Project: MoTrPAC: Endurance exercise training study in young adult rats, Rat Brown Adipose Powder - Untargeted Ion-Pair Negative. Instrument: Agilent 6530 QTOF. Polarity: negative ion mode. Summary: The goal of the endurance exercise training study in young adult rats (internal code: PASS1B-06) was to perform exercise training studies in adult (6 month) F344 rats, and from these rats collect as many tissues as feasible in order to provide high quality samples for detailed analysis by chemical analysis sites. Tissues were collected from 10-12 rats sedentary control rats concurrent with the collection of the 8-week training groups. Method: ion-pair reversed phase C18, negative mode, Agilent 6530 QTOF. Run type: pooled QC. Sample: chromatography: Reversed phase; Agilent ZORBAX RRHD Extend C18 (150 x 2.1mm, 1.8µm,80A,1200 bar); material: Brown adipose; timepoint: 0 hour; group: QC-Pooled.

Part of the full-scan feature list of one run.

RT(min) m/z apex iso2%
0.92 116.929 1.8e4 -
0.99 301.014 2.0e4 -
1.01 482.982 1.3e4 -
1.01 650.030 1.2e4 -
1.04 740.987 3.7e4 -
1.06 59.016 6.9e4 -
1.06 658.986 3.5e4 -
1.09 156.996 7.6e4 8
1.09 1122.958 3.3e4 41
1.11 141.021 3.7e5 1
1.11 598.972 2.2e5 26
1.11 418.986 2.0e5 14
1.11 696.951 2.0e5 31
1.11 614.946 1.9e5 29
1.11 680.977 1.9e5 26
1.11 516.966 1.7e5 23
1.11 778.957 1.6e5 30
1.11 321.006 1.5e5 -
1.11 794.931 1.3e5 41
1.11 712.926 1.2e5 41
1.11 434.961 1.2e5 22
1.11 876.936 1.1e5 43
1.11 860.962 1.1e5 36
1.11 336.981 9.6e4 17
1.11 958.942 8.8e4 42
1.11 892.911 8.2e4 51
1.11 974.916 7.9e4 52
1.11 532.940 7.7e4 32
1.11 810.906 7.0e4 47
1.11 942.967 6.8e4 -
1.11 630.920 6.4e4 45
1.11 1056.922 6.1e4 51
1.11 1040.947 5.7e4 42
1.11 239.001 5.0e4 -
1.11 1072.896 4.7e4 56
1.11 990.891 4.3e4 68
1.11 1138.933 4.0e4 56
1.11 728.900 4.0e4 43
1.11 1154.903 3.7e4 -
1.11 908.890 3.5e4 -
1.11 764.985 3.4e4 -
1.11 352.957 2.8e4 -
1.11 450.935 2.7e4 -
1.11 1170.884 2.3e4 -
1.11 1088.879 2.3e4 -
1.11 826.881 2.1e4 -
1.11 910.885 2.1e4 -
1.11 1006.872 1.8e4 -
1.11 1172.887 1.7e4 -
1.11 548.915 1.6e4 -
1.11 1090.871 1.5e4 -
1.11 1186.861 1.2e4 -
1.11 1025.979 1.2e4 -
1.12 877.056 1.6e4 -
1.12 959.059 1.1e4 -
1.14 763.098 1.6e4 -
1.21 220.119 1.2e5 -
1.21 146.082 4.8e4 -
1.22 145.062 1.1e5 -
1.22 316.117 7.4e4 -
1.22 179.056 4.4e4 -
1.22 242.080 3.0e4 -
1.22 104.036 2.7e4 -
1.22 477.222 2.7e4 -
1.22 239.077 1.8e4 -
1.22 131.046 1.7e4 -
1.22 331.128 1.3e4 -
1.22 150.079 1.2e4 -
1.22 325.126 1.2e4 -
1.24 410.128 1.1e5 -
1.24 792.245 3.8e4 -
1.24 402.165 3.3e4 -
1.24 285.113 3.1e4 -
1.24 542.216 2.8e4 -
1.24 214.049 2.1e4 -
1.26 381.111 2.0e5 7
1.26 631.139 9.9e4 -
1.26 756.153 7.9e4 -
1.26 506.124 4.6e4 -
1.26 660.157 4.1e4 -
1.26 785.172 2.9e4 -
1.26 910.187 2.3e4 -
1.26 883.165 2.1e4 -
1.26 589.093 1.8e4 -
1.27 124.008 4.2e5 4
1.27 249.022 2.0e5 9
1.27 499.052 1.7e5 19
1.27 749.081 1.1e5 29
1.27 874.095 1.0e5 38
1.27 624.066 9.2e4 24
1.27 999.110 6.6e4 -
1.27 881.168 6.5e4 -
1.27 1131.196 5.2e4 -
1.27 1006.182 4.9e4 -
1.27 79.958 3.6e4 -
1.27 1133.196 2.1e4 -
1.27 839.122 1.5e4 -
1.29 630.121 1.0e5 -
1.29 755.136 5.8e4 -
1.29 880.151 5.2e4 -
1.29 886.205 4.4e4 -
1.29 887.220 3.2e4 -
1.29 762.207 2.7e4 -
1.29 1012.236 2.0e4 -
1.29 374.037 1.7e4 -
1.29 661.105 1.7e4 -
1.31 286.060 9.5e4 5
1.31 505.106 8.5e4 -
1.31 636.175 7.8e4 -
1.31 511.161 5.3e4 -
1.31 411.075 5.2e4 13
1.31 637.190 3.2e4 -
1.31 892.259 3.1e4 -
1.31 432.130 3.0e4 10
1.31 380.091 2.5e4 -
1.31 761.190 2.4e4 -
1.31 667.159 2.3e4 -
1.31 364.092 1.7e4 -
1.31 643.249 1.5e4 -
1.31 792.174 1.3e4 -
1.31 768.262 1.1e4 -
1.32 779.356 9.5e4 -
1.32 387.165 2.7e4 -
1.32 648.286 2.2e4 -
1.32 773.299 1.6e4 -
1.32 898.314 1.4e4 -
1.32 767.244 1.2e4 -
1.32 517.216 1.2e4 -
1.32 905.385 1.2e4 -
1.34 88.041 7.2e4 -
1.34 130.063 5.7e4 -
1.34 452.138 1.6e4 -
1.41 255.111 2.0e4 -
1.41 357.143 1.3e4 -
1.41 168.044 1.1e4 -
1.42 140.013 5.0e4 -
1.42 116.072 4.4e4 -
1.42 121.089 3.3e4 -
1.42 242.080 2.3e4 -
1.42 267.111 2.3e4 -
1.42 78.960 1.6e4 -
1.42 323.079 1.3e4 -
1.44 279.076 1.4e4 -
1.64 303.013 1.3e4 -
1.72 111.020 1.6e4 -
1.82 226.084 1.5e4 -
1.85 234.976 2.2e4 43
1.85 141.017 2.2e4 -
1.89 299.007 1.9e4 -
1.92 217.003 3.5e4 -
1.94 381.009 1.5e4 -
2.05 135.031 1.6e4 -
2.20 180.066 3.7e4 -
2.20 189.097 1.7e4 -
2.20 289.184 1.4e4 -
2.29 151.026 5.6e4 -
2.34 294.096 1.4e4 -
2.35 212.091 1.3e4 -
2.35 288.077 1.3e4 -
2.37 136.108 3.2e4 -
2.37 442.263 3.1e4 -
2.37 365.170 2.2e4 -
2.39 289.185 4.6e4 -
2.39 380.177 4.3e4 -
2.39 130.088 3.6e4 -
2.39 283.165 2.7e4 -
2.39 436.243 2.4e4 -
2.39 295.205 2.1e4 -
2.39 595.340 1.7e4 -
2.39 448.282 1.7e4 -
2.39 99.926 1.4e4 -
2.39 371.189 1.4e4 -
2.39 524.266 1.2e4 -
2.39 132.924 1.2e4 -
2.39 454.216 1.2e4 40
2.39 460.236 1.2e4 -
2.40 116.929 1.4e5 -
2.40 243.063 9.5e4 2
2.40 374.157 4.8e4 -
2.40 130.944 2.3e4 -
2.42 117.929 1.6e4 -
2.42 368.077 1.4e4 59
2.47 359.004 1.5e4 97
2.55 217.003 2.7e4 -
2.65 299.006 1.2e4 -
3.38 980.017 1.7e5 -
3.38 1037.931 5.2e4 10
3.63 267.074 5.4e4 -
3.63 535.155 1.6e4 6
3.68 291.989 1.1e4 -
3.82 315.081 2.8e4 -
3.82 183.971 1.7e4 -
3.82 331.046 1.6e4 -
3.82 245.971 1.6e4 -
3.85 414.127 1.2e4 -
3.87 146.046 6.8e4 -
3.90 267.074 2.5e4 -
3.92 116.929 4.2e4 -
3.98 234.976 1.3e4 -
4.07 217.003 1.8e4 -
4.25 158.939 1.6e4 -
4.52 158.939 1.6e4 -
4.67 183.016 1.3e4 -
4.67 167.021 1.3e4 -
4.90 217.003 1.4e4 -
5.10 547.121 5.8e4 5
5.10 487.100 4.5e4 4
5.10 605.036 1.5e4 12
5.10 428.027 1.3e4 -
5.11 286.060 1.2e4 -
5.13 291.989 1.4e4 -
5.20 425.081 3.4e4 -
5.20 426.084 2.6e4 13
5.28 116.929 1.8e4 -
5.36 333.059 2.1e4 -
5.41 445.053 4.5e4 -
5.43 241.012 1.6e4 -
5.46 135.030 3.2e4 -
5.51 599.995 1.8e4 -
5.53 547.084 3.4e5 5
5.53 273.038 2.8e5 2
5.53 372.963 5.8e4 7
5.53 843.111 4.7e4 9
5.53 569.065 2.6e4 5
5.61 403.049 4.1e4 12
5.70 116.929 2.1e4 -
5.71 134.048 7.2e4 -
5.71 326.111 5.0e4 3
5.71 266.090 2.5e4 -
5.71 439.043 2.5e4 -
5.71 382.031 1.7e4 49
5.71 586.097 1.3e4 -
5.71 399.028 1.3e4 -
5.73 259.007 1.3e4 -
5.76 59.015 2.3e4 -
5.76 310.204 2.1e4 -
5.76 130.945 1.2e4 -
5.81 980.017 4.5e5 4
5.81 1051.946 2.9e4 10
5.81 955.971 2.8e4 37
5.81 1037.930 2.8e4 14
5.81 982.992 2.3e4 -
5.81 940.000 1.6e4 -
5.81 966.000 1.4e4 -
5.83 245.044 6.0e4 1
5.83 491.094 1.8e4 -
5.83 344.969 1.7e4 8
5.83 488.084 1.4e4 -
5.85 242.034 1.5e5 5
5.85 485.075 2.8e4 -
5.85 346.297 2.5e4 -
5.85 314.020 1.5e4 -
5.85 241.013 1.3e4 -
5.86 341.959 1.7e4 -
5.93 194.946 9.0e4 -
5.93 96.970 7.9e4 -
5.93 78.960 2.6e4 -
5.93 624.801 2.1e4 -
5.93 526.824 2.1e4 -
5.95 176.936 4.3e4 -
5.96 412.882 3.4e4 -
5.96 314.905 3.4e4 -
5.96 390.900 2.4e4 -
5.96 216.928 1.6e4 -
5.98 292.923 4.3e4 -
5.98 630.818 2.1e4 -
5.98 532.841 1.9e4 -
5.98 744.760 1.9e4 -
5.98 842.736 1.3e4 -
6.03 260.034 1.7e4 -
6.06 136.892 5.7e4 -
6.06 135.895 2.2e4 -
6.08 134.895 1.7e5 -
6.15 955.972 1.9e4 -
6.16 70.946 1.2e4 -
6.30 541.034 1.3e4 -
6.31 259.023 6.5e4 3
6.31 801.064 1.2e4 -
6.33 519.052 7.4e4 6
6.33 152.002 4.5e4 6
6.33 371.036 1.3e4 -
6.36 412.032 2.9e4 8
6.43 89.025 1.4e4 -
6.45 128.036 1.0e5 -
6.46 240.049 1.7e4 -
6.49 387.081 1.2e4 -
6.54 311.001 1.2e4 -
6.58 234.976 1.2e4 -
6.61 217.003 2.3e4 -
6.61 265.042 2.2e4 -
6.64 96.970 1.8e4 -
6.66 203.082 5.0e4 97
6.66 262.050 3.5e4 -
6.66 116.929 2.9e4 -
6.66 285.085 1.3e4 95
6.66 130.944 1.3e4 -
6.66 361.071 1.2e4 99
6.66 431.147 1.2e4 58
6.68 980.016 1.5e4 11
6.71 195.008 2.4e4 -
6.73 270.932 2.4e4 -
6.73 350.978 1.4e4 -
6.73 453.019 1.4e4 -
6.74 431.036 5.3e4 -
6.74 462.977 1.9e4 -
6.74 253.009 1.8e4 -
6.74 625.032 1.6e4 -
6.74 386.984 1.5e4 -
6.74 286.947 1.2e4 -
6.76 343.021 6.3e5 3
6.76 171.007 3.6e5 1
6.76 365.002 1.1e5 -
6.76 537.016 9.8e4 4
6.76 78.960 4.9e4 -
6.76 709.029 3.6e4 8
6.76 472.063 2.9e4 -
6.76 558.998 2.1e4 -
6.76 903.025 2.0e4 10
6.76 515.034 1.9e4 -
6.76 731.011 1.9e4 -
6.76 440.989 1.6e4 -
6.76 552.982 1.6e4 -
6.76 268.977 1.2e4 -
6.76 398.940 1.2e4 -
6.79 485.015 1.4e4 -
6.81 330.974 1.8e4 45
6.81 491.031 1.1e4 -
6.83 297.035 7.1e4 -
6.83 103.040 6.0e4 -
6.83 417.048 2.1e4 -
6.84 229.069 4.8e4 -
6.84 349.081 3.2e4 -
6.84 367.054 2.7e4 39
6.84 423.065 2.2e4 -
6.84 355.098 2.1e4 -
6.84 263.007 1.8e4 -
6.84 475.110 1.6e4 -
6.84 493.084 1.3e4 -
6.86 305.055 1.8e4 -
6.86 431.084 1.6e4 -
6.88 261.029 1.3e4 -
6.89 80.917 6.0e4 -
6.89 78.919 5.2e4 -
6.89 300.048 2.8e4 -
6.89 292.047 1.6e4 -
6.91 360.014 1.7e4 9
6.91 178.844 1.4e4 -
6.91 180.842 1.4e4 -
6.93 166.018 4.2e5 5
6.93 355.025 5.5e4 14
6.93 333.043 2.6e4 15
6.93 265.943 2.3e4 -
6.93 248.021 1.6e4 -
6.98 366.026 8.1e4 7
6.98 288.120 2.8e4 -
6.98 455.146 1.1e4 -
6.98 733.060 1.1e4 -
6.99 388.009 2.8e4 8
7.04 184.073 2.6e4 -
7.11 116.929 2.6e4 -
7.11 130.945 2.3e4 -
7.11 299.006 2.0e4 -
7.11 141.017 2.0e4 -
7.11 381.010 1.8e4 -
7.13 234.976 1.8e4 54
7.13 146.967 1.7e4 -
7.13 422.999 1.6e4 -
7.13 340.996 1.2e4 -
7.18 308.038 2.1e4 -
7.19 760.077 6.5e4 -
7.19 744.105 5.5e4 -
7.19 725.098 2.3e4 -
7.19 971.148 1.9e4 20
7.19 686.101 1.7e4 13
7.19 834.116 1.5e4 -
7.21 662.103 1.3e6 6
7.21 540.055 6.6e5 4
7.21 662.605 6.1e4 -
7.21 932.634 1.6e4 -
7.23 993.658 2.0e5 -
7.23 1004.649 3.2e4 -
7.23 762.030 2.6e4 14
7.23 601.079 1.9e4 -
7.24 684.084 4.2e4 -
7.24 562.036 2.3e4 -
7.24 612.070 1.6e4 -
7.28 196.029 2.0e4 -
7.28 644.039 1.7e4 -
7.28 720.055 1.2e4 35
7.29 747.080 1.1e4 14
7.33 146.966 3.8e4 -
7.33 985.152 2.5e4 12
7.33 1007.134 1.5e4 12
7.36 322.045 1.3e5 2
7.36 645.096 3.0e4 6
7.36 407.022 2.1e4 -
7.38 404.048 2.2e4 -
7.38 421.970 1.2e4 -
7.39 426.029 1.2e4 -
7.41 418.104 1.6e4 9
